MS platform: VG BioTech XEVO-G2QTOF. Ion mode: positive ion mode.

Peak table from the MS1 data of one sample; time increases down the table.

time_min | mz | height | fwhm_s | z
1.35 | 85.028 | 4.3e2 | 11 | -
1.35 | 495.069 | 4.0e2 | 7 | -
1.35 | 206.050 | 2.1e2 | 8 | -
1.35 | 165.066 | 1.9e2 | 5 | -
1.35 | 133.032 | 1.7e2 | 7 | -
1.35 | 508.044 | 1.7e2 | 7 | -
1.35 | 362.016 | 1.4e2 | 6 | -
1.37 | 231.096 | 5.9e2 | 9 | -
1.37 | 150.056 | 5.6e2 | 7 | -
1.37 | 160.132 | 5.2e2 | 6 | 1
1.37 | 323.976 | 2.7e2 | 15 | -
1.37 | 770.138 | 2.6e2 | 7 | -
1.37 | 305.971 | 1.7e2 | 12 | -
1.37 | 227.079 | 1.4e2 | 8 | -
1.38 | 578.108 | 6.7e2 | 9 | -
1.38 | 323.982 | 3.1e2 | 10 | -
1.38 | 375.028 | 1.6e2 | 8 | -
1.40 | 565.173 | 2.0e2 | 8 | -
1.40 | 382.037 | 1.4e2 | 8 | -
1.41 | 130.048 | 3.1e2 | 10 | -
1.41 | 304.064 | 3.0e2 | 7 | -
1.41 | 303.056 | 2.0e2 | 7 | -
1.41 | 415.052 | 1.7e2 | 9 | -
1.45 | 102.055 | 8.9e2 | 13 | -
1.45 | 580.122 | 8.3e2 | 6 | -
1.45 | 509.053 | 3.7e2 | 4 | -
1.45 | 414.044 | 3.6e2 | 8 | -
1.45 | 317.019 | 3.5e2 | 9 | -
1.45 | 689.115 | 3.3e2 | 7 | 1
1.45 | 581.118 | 2.1e2 | 7 | -
1.45 | 163.124 | 1.8e2 | 6 | -
1.46 | 167.081 | 7.4e2 | 9 | -
1.46 | 527.211 | 7.4e2 | 7 | -
1.46 | 497.083 | 6.4e2 | 7 | 1
1.46 | 233.983 | 4.3e2 | 13 | -
1.46 | 348.154 | 3.7e2 | 8 | -
1.46 | 305.966 | 3.4e2 | 3 | -
1.46 | 228.085 | 2.4e2 | 7 | -
1.46 | 581.137 | 2.3e2 | 6 | -
1.46 | 510.054 | 2.2e2 | 9 | -
1.46 | 445.184 | 2.2e2 | 4 | -
1.46 | 303.075 | 1.5e2 | 12 | -
1.48 | 772.152 | 5.4e2 | 8 | -
1.48 | 427.014 | 3.7e2 | 11 | -
1.48 | 233.980 | 3.5e2 | 9 | -
1.48 | 304.059 | 2.9e2 | 7 | -
1.48 | 664.112 | 2.4e2 | 8 | -
1.48 | 85.043 | 1.9e2 | 9 | -
1.48 | 385.104 | 1.4e2 | 7 | -
1.49 | 426.008 | 7.0e2 | 10 | -
1.49 | 409.024 | 1.5e2 | 4 | -
1.50 | 114.055 | 3.1e2 | 12 | -
1.50 | 870.127 | 1.6e2 | 8 | -
1.52 | 230.991 | 6.0e2 | 7 | -
1.52 | 201.955 | 5.1e2 | 11 | -
1.52 | 175.023 | 5.0e2 | 7 | -
1.52 | 335.948 | 3.5e2 | 9 | -
1.52 | 120.065 | 3.1e2 | 5 | -
1.52 | 144.066 | 2.6e2 | 7 | -
1.52 | 427.020 | 2.6e2 | 6 | -
1.52 | 242.983 | 1.5e2 | 7 | -
1.52 | 381.090 | 1.5e2 | 7 | -
1.52 | 287.983 | 1.4e2 | 7 | -
1.53 | 142.087 | 4.1e2 | 10 | -
1.53 | 282.119 | 2.8e2 | 6 | -
1.53 | 440.976 | 1.5e2 | 5 | -
1.55 | 263.958 | 5.8e2 | 13 | 1
1.55 | 291.949 | 3.0e2 | 6 | -
1.55 | 206.012 | 2.5e2 | 5 | -
1.55 | 136.064 | 1.3e2 | 9 | -
1.58 | 146.082 | 7.3e2 | 11 | -
1.58 | 170.081 | 4.4e2 | 7 | -
1.58 | 130.021 | 3.2e2 | 11 | -
1.58 | 317.027 | 1.8e2 | 9 | -
1.58 | 241.152 | 1.7e2 | 6 | -
1.60 | 256.130 | 4.5e2 | 8 | -
1.60 | 524.058 | 2.3e2 | 9 | -
1.60 | 382.020 | 2.2e2 | 2 | -
1.60 | 333.062 | 2.1e2 | 7 | -
1.60 | 206.099 | 1.9e2 | 8 | -
1.61 | 245.113 | 5.7e2 | 14 | -
1.61 | 664.120 | 5.5e2 | 10 | -
1.61 | 123.055 | 4.3e2 | 3 | -
1.61 | 173.129 | 1.5e2 | 8 | -
1.61 | 332.576 | 1.3e2 | 9 | -
1.62 | 256.135 | 4.2e2 | 7 | -
1.62 | 428.034 | 3.7e2 | 13 | -
1.62 | 128.953 | 2.2e2 | 8 | -
1.62 | 222.042 | 1.6e2 | 4 | -
1.63 | 146.129 | 3.5e2 | 7 | -
1.63 | 269.141 | 1.3e2 | 4 | -
1.64 | 141.958 | 6.4e2 | 9 | -
1.64 | 118.942 | 2.0e2 | 3 | -
1.64 | 405.005 | 1.6e2 | 6 | -
1.65 | 332.562 | 3.2e2 | 6 | -
1.65 | 161.966 | 1.4e2 | 3 | -
1.66 | 115.039 | 1.6e2 | 3 | -
1.66 | 428.043 | 1.6e2 | 8 | -
1.67 | 113.963 | 2.2e2 | 21 | -
1.67 | 158.004 | 2.6e2 | 2 | -
1.67 | 256.123 | 2.2e2 | 10 | -
1.68 | 246.104 | 2.6e2 | 8 | -
1.68 | 153.040 | 2.5e2 | 9 | -
1.68 | 241.160 | 1.4e2 | 11 | -
1.68 | 228.971 | 1.4e2 | 6 | -
1.68 | 219.046 | 1.3e2 | 4 | -
1.69 | 172.058 | 3.0e2 | 16 | -
1.69 | 211.064 | 2.5e2 | 4 | -
1.69 | 98.984 | 2.1e2 | 6 | -
1.69 | 302.071 | 1.5e2 | 7 | -
1.69 | 186.954 | 1.4e2 | 8 | -
1.71 | 128.951 | 4.1e2 | 10 | -
1.71 | 113.034 | 2.3e2 | 8 | -
1.71 | 96.962 | 2.0e2 | 7 | -
1.71 | 183.080 | 1.6e2 | 5 | -
1.71 | 144.104 | 1.4e2 | 5 | -
1.71 | 193.926 | 1.4e2 | 4 | -
1.72 | 190.071 | 4.1e2 | 16 | -
1.72 | 174.075 | 1.6e2 | 2 | -
1.73 | 158.001 | 4.9e2 | 3 | -
1.73 | 229.155 | 3.5e2 | 4 | -
1.73 | 389.120 | 3.1e2 | 7 | -
1.73 | 569.184 | 1.7e2 | 6 | -
1.73 | 172.067 | 1.3e2 | 6 | -
1.74 | 148.059 | 4.0e2 | 8 | 1
1.74 | 172.063 | 3.2e2 | 6 | -
1.74 | 130.006 | 2.8e2 | 6 | -
1.74 | 204.033 | 2.3e2 | 6 | -
1.74 | 664.106 | 1.8e2 | 8 | -
1.75 | 401.196 | 5.2e2 | 6 | -
1.75 | 159.026 | 4.7e2 | 7 | -
1.75 | 244.083 | 4.2e2 | 7 | -
1.75 | 569.173 | 3.0e2 | 7 | -
1.75 | 115.042 | 2.4e2 | 4 | -
1.75 | 100.040 | 2.3e2 | 4 | -
1.75 | 550.172 | 1.8e2 | 10 | -
1.75 | 200.128 | 1.7e2 | 3 | -
1.75 | 360.136 | 1.6e2 | 9 | -
1.76 | 101.023 | 6.9e2 | 6 | -
1.76 | 246.095 | 5.5e2 | 6 | -
1.76 | 426.156 | 5.0e2 | 5 | -
1.76 | 424.154 | 3.7e2 | 6 | -
1.76 | 264.109 | 2.9e2 | 6 | -
1.78 | 157.096 | 3.4e2 | 6 | -
1.78 | 147.041 | 2.7e2 | 8 | -
1.78 | 123.046 | 2.7e2 | 11 | -
1.78 | 408.155 | 1.9e2 | 4 | -
1.78 | 158.046 | 1.8e2 | 10 | -
1.78 | 330.057 | 1.6e2 | 4 | -
1.78 | 102.128 | 1.5e2 | 4 | -
1.78 | 119.051 | 1.5e2 | 6 | -
1.78 | 222.047 | 1.4e2 | 9 | -
1.79 | 93.070 | 6.9e2 | 7 | -
1.79 | 241.153 | 5.9e2 | 13 | -
1.79 | 498.199 | 4.4e2 | 8 | -
1.79 | 550.181 | 3.9e2 | 7 | -
1.79 | 374.148 | 3.0e2 | 6 | -
1.79 | 304.161 | 2.5e2 | 8 | -
1.79 | 145.052 | 2.2e2 | 4 | -
1.79 | 130.090 | 1.8e2 | 3 | -
1.79 | 172.106 | 1.5e2 | 8 | -
1.81 | 142.049 | 7.6e2 | 8 | -
1.81 | 176.091 | 4.9e2 | 7 | -
1.81 | 420.215 | 3.4e2 | 6 | -
1.81 | 158.004 | 3.2e2 | 6 | -
1.81 | 103.055 | 2.6e2 | 8 | -
1.81 | 91.054 | 1.5e2 | 8 | -
1.82 | 415.208 | 7.3e2 | 4 | -
1.82 | 146.165 | 4.7e2 | 8 | -
1.82 | 188.054 | 4.6e2 | 7 | -
1.82 | 166.070 | 4.4e2 | 8 | -
1.82 | 278.123 | 3.5e2 | 4 | -
1.82 | 480.201 | 2.9e2 | 8 | -
1.82 | 98.059 | 2.1e2 | 6 | -
1.82 | 304.168 | 2.0e2 | 4 | -
1.82 | 416.207 | 1.6e2 | 8 | -
1.82 | 275.021 | 1.5e2 | 6 | -
1.85 | 308.199 | 3.1e2 | 7 | -
1.85 | 192.099 | 1.5e2 | 9 | -
1.85 | 355.072 | 1.5e2 | 8 | -
1.87 | 307.083 | 8.4e2 | 13 | -
1.87 | 202.950 | 5.0e2 | 14 | -
1.87 | 241.155 | 4.5e2 | 15 | -
1.87 | 141.961 | 3.4e2 | 20 | -
1.87 | 145.048 | 3.3e2 | 4 | -
1.87 | 226.071 | 2.5e2 | 2 | -
1.87 | 137.061 | 1.3e2 | 9 | -
1.88 | 167.073 | 2.6e2 | 7 | -
1.89 | 251.140 | 4.4e2 | 7 | -
1.89 | 399.069 | 2.6e2 | 2 | -
1.89 | 188.128 | 2.3e2 | 7 | -
1.89 | 202.956 | 2.0e2 | 7 | -
1.89 | 619.203 | 1.5e2 | 13 | -
1.90 | 116.070 | 8.7e2 | 11 | -
1.90 | 187.075 | 2.3e2 | 8 | -
1.90 | 178.085 | 1.3e2 | 5 | -
1.92 | 161.046 | 5.3e2 | 5 | -
1.92 | 153.015 | 4.2e2 | 9 | -
1.92 | 153.055 | 3.1e2 | 5 | -
1.92 | 115.039 | 3.1e2 | 3 | -
